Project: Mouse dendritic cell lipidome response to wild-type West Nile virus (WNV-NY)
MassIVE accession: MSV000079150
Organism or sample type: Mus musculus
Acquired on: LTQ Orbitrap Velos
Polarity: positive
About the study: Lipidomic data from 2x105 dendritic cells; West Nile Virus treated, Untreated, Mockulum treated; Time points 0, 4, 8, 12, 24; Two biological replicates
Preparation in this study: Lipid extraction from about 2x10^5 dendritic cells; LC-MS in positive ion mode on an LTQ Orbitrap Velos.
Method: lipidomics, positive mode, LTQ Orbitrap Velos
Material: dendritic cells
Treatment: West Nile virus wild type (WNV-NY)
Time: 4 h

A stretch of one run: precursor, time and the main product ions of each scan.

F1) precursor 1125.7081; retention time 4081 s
[91.9450,7]
[94.9307,6]
[199.2296,8]
[457.9528,7]
[633.0870,8]
[638.6021,6]
[787.3397,29]
[810.1615,7]
[843.4012,100]
[853.7713,7]
[899.4668,83]
[943.3989,6]
[955.5242,41]
[1011.6011,14]
[1021.8516,8]
[1028.8784,7]
[1062.0671,9]
[1084.4055,6]

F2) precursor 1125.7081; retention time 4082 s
[339.2722,8]
[451.2274,6]
[637.5853,6]
[843.5371,13]
[899.4805,41]
[936.0381,7]
[955.5748,59]
[956.3469,10]
[1011.6689,100]
[1019.7977,9]
[1023.7928,8]
[1060.4032,8]
[1067.7520,38]
[1068.7498,12]
[1069.8865,29]
[1090.0054,9]
[1106.9713,12]
[1108.0557,7]

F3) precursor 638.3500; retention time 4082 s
[283.2664,10]
[311.2969,11]
[371.3684,3]
[393.0917,3]
[525.1807,5]
[526.1887,17]
[581.2491,13]
[582.2521,100]

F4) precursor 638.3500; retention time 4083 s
[283.2278,6]
[311.2993,7]
[339.2827,9]
[353.3650,5]
[526.3132,3]
[565.7253,3]
[579.6300,2]
[581.0493,19]
[582.2751,100]
[603.6369,8]
[619.6204,7]
[620.8115,12]
[621.5338,18]

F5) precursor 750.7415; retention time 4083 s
[93.0192,4]
[96.9414,5]
[154.0120,4]
[184.0752,100]
[185.0787,27]
[186.0795,23]
[190.0644,9]
[300.1821,5]
[377.8479,5]
[387.2914,11]
[420.2663,5]
[516.2057,6]
[517.2034,6]
[551.3298,6]
[607.3913,5]
[617.2371,4]
[624.8672,5]
[633.7824,4]

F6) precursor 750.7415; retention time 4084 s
[184.1013,25]
[186.0917,14]
[361.3708,27]
[364.2867,52]
[387.3640,40]
[390.3114,100]
[451.4565,19]
[479.5268,25]
[493.5565,15]
[605.7352,17]
[609.6956,15]
[617.5393,24]
[627.5460,36]
[663.5199,48]
[694.5543,22]
[715.5875,19]
[732.7006,96]
[733.6577,68]

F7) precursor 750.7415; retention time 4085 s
[184.0089,27]
[184.9065,13]
[361.2585,18]
[364.2705,54]
[387.3433,30]
[390.3235,72]
[451.4347,20]
[479.5239,10]
[545.2649,10]
[609.6465,21]
[614.5262,17]
[617.5089,17]
[627.6858,45]
[663.4961,39]
[708.5276,12]
[715.7267,13]
[732.5543,48]
[733.6281,100]

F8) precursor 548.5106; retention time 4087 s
[109.1021,5]
[111.1184,5]
[123.1194,4]
[135.1183,5]
[149.1347,5]
[151.1481,3]
[156.9434,3]
[157.1834,3]
[247.2460,7]
[264.2714,6]
[265.2548,14]
[281.2976,18]
[282.2833,27]
[284.2975,100]
[297.0101,5]
[309.3293,17]
[310.3332,19]
[337.3259,3]

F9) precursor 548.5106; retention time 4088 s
[265.2577,7]
[282.2371,77]
[283.2500,2]
[284.2298,56]
[284.9600,3]
[309.2706,7]
[419.2564,7]
[460.2477,2]
[464.4044,2]
[475.3268,100]
[476.1212,6]
[478.4741,3]
[488.4742,3]
[513.3645,2]
[530.5541,62]
[531.4641,29]

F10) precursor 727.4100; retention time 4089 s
[165.0945,4]
[238.2784,4]
[334.3575,13]
[340.0986,22]
[341.1653,5]
[342.0307,15]
[351.3745,100]
[352.3387,38]
[365.2510,9]
[440.4639,4]
[453.4320,6]
[454.4364,8]
[653.6588,3]
[667.7776,6]
[690.5952,6]
[709.0302,25]
[709.8524,28]
[710.4763,96]

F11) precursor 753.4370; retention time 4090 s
[311.2922,7]
[339.9431,19]
[361.4423,25]
[364.3134,5]
[379.4083,100]
[390.4015,8]
[392.2737,14]
[393.3463,10]
[522.5812,7]
[612.6912,9]
[629.6782,7]
[693.6725,5]
[694.5446,5]
[709.5282,7]
[710.6006,15]
[734.8252,12]
[735.8470,33]
[736.6171,37]

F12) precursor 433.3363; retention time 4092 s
[127.0607,59]
[141.1123,69]
[148.9918,18]
[210.9733,6]
[245.0336,6]
[275.1058,93]
[279.2240,7]
[289.1017,100]
[293.2405,36]
[307.3043,38]
[319.0843,7]
[320.9909,47]
[323.0926,21]
[377.1263,43]
[398.3947,7]
[414.7830,10]
[415.4736,90]
[416.3929,24]

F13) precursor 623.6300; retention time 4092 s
[117.0112,100]
[147.0222,13]
[159.0220,10]
[165.0333,14]
[215.0851,13]
[272.2115,12]
[280.1201,10]
[310.3130,13]
[311.3166,11]
[353.1901,16]
[361.1006,28]
[387.1526,12]
[417.1633,35]
[433.1590,11]
[434.1615,35]
[435.1646,40]
[455.1364,10]
[511.1953,19]

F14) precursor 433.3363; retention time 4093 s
[85.0736,30]
[127.0365,69]
[141.1537,62]
[149.0661,27]
[209.0264,6]
[275.1517,100]
[279.1381,11]
[289.1121,96]
[293.2137,30]
[307.1910,31]
[319.0163,9]
[320.9054,56]
[322.9946,41]
[335.2976,8]
[375.2721,6]
[377.1089,42]
[415.3640,92]
[416.3659,25]

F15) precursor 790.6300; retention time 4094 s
[184.0183,100]
[185.0210,30]
[185.9768,11]
[491.3769,2]
[508.4027,2]
[605.6312,15]
[649.7358,3]
[663.4491,12]
[733.7495,3]
[734.4364,2]
[747.7319,3]
[755.7422,2]
[772.7664,6]
[773.7338,9]

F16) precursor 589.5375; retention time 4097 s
[195.0812,3]
[263.2763,7]
[305.3184,31]
[306.2559,9]
[308.3454,7]
[310.3613,9]
[323.3573,17]
[327.4024,13]
[351.4157,4]
[501.6715,4]
[515.4857,3]
[517.7161,7]
[529.2670,3]
[531.4616,6]
[543.5977,4]
[553.5999,8]
[571.6406,100]
[572.5260,20]

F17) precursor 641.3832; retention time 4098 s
[195.0001,39]
[269.2507,29]
[283.2864,25]
[297.3571,40]
[384.3793,51]
[412.4055,33]
[424.3199,14]
[438.4987,13]
[466.5367,16]
[480.5366,17]
[508.5320,13]
[529.5796,13]
[578.5339,15]
[583.6303,15]
[613.2634,16]
[622.6900,24]
[623.6143,68]
[624.5541,100]

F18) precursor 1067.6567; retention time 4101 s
[787.3387,5]
[843.4030,32]
[899.4661,55]
[955.5294,100]
[1011.5919,26]
[1067.6626,3]

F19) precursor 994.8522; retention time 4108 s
[409.5019,28]
[479.4529,34]
[521.5555,61]
[649.6139,35]
[679.6096,47]
[707.5641,31]
[721.0464,30]
[733.4586,28]
[763.6241,41]
[819.6278,30]
[832.7838,38]
[931.9650,63]
[934.9302,30]
[938.6371,34]
[939.8358,39]
[959.9688,100]
[977.1138,88]
[977.8905,29]

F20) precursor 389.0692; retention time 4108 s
[92.0966,23]
[95.0866,100]
[105.0705,24]
[109.1021,88]
[119.0871,40]
[123.1182,69]
[137.1332,22]
[296.3336,26]
[312.0901,68]

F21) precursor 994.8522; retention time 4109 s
[290.2770,32]
[395.4186,34]
[451.4608,49]
[511.5382,26]
[531.5562,31]
[535.4696,44]
[567.7786,35]
[623.5656,31]
[637.5802,32]
[651.5675,36]
[679.7397,52]
[743.4945,29]
[791.7839,25]
[818.7712,26]
[876.0135,29]
[959.5035,31]
[976.6803,100]
[977.7788,74]

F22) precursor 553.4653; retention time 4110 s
[268.3044,8]
[269.2102,10]
[282.3430,18]
[295.2394,11]
[296.3423,13]
[309.3301,8]
[311.3465,7]
[314.2993,6]
[409.3642,11]
[463.4931,6]
[469.4495,7]
[481.4126,57]
[493.3766,8]
[496.3114,7]
[497.4033,22]
[517.4285,11]
[535.5536,100]
[536.7552,23]

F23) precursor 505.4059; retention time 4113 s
[163.1724,4]
[221.1147,4]
[235.1331,4]
[249.2341,3]
[373.2534,3]
[375.2800,5]
[417.4453,3]
[431.3514,7]
[433.4240,8]
[435.5048,4]
[449.0952,5]
[453.7123,4]
[459.4936,4]
[463.4526,3]
[469.4965,14]
[477.3154,6]
[487.5099,100]
[488.3068,36]

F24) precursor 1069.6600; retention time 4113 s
[731.2752,2]
[732.2784,9]
[733.2822,8]
[787.3402,8]
[788.3415,32]
[789.3454,42]
[843.4052,11]
[844.4060,62]
[845.4092,100]
[846.4130,3]
[899.4672,4]
[900.4677,30]
[901.4721,65]
[902.4748,3]
[956.5318,14]
[957.5363,45]
[958.5359,3]
[1013.5944,2]

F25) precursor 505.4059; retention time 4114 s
[123.1175,3]
[125.1011,3]
[281.2213,5]
[291.3194,3]
[379.4036,5]
[403.4374,4]
[421.2650,3]
[433.5134,10]
[445.4893,6]
[449.3121,8]
[455.5496,17]
[459.5569,3]
[469.5534,11]
[474.3812,5]
[476.9086,4]
[477.6667,7]
[487.5338,100]
[488.3891,40]

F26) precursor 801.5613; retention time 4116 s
[184.0752,100]
[185.0787,15]
[186.0793,4]
[195.0375,3]
[219.1764,3]
[660.6085,3]
[745.3751,2]

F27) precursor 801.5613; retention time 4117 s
[184.0329,12]
[185.0496,3]
[203.1107,6]
[219.1569,100]
[559.6707,3]
[560.2762,3]
[607.7560,5]
[660.7314,27]
[728.5428,6]
[741.9427,2]
[745.4734,5]
[782.8660,7]
[784.0121,27]
[784.6340,17]

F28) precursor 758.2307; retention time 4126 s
[149.0466,55]
[167.0574,24]
[184.0754,17]
[221.0868,31]
[223.0663,4]
[225.0455,32]
[239.0976,26]
[281.0544,42]
[285.0131,14]
[299.0652,100]
[341.0218,25]
[344.9802,17]
[355.0739,43]
[359.0323,72]
[415.0415,53]
[429.0933,19]
[475.0091,7]
[503.1133,6]

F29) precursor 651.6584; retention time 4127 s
[220.7573,6]
[309.3297,55]
[310.3135,79]
[320.2940,7]
[327.3400,100]
[418.1996,6]
[437.9835,7]
[566.4016,7]
[589.8602,6]
[593.6029,31]

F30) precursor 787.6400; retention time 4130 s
[116.9692,29]
[184.0752,35]
[185.0787,3]
[195.0381,100]
[675.2128,2]
[731.2756,8]
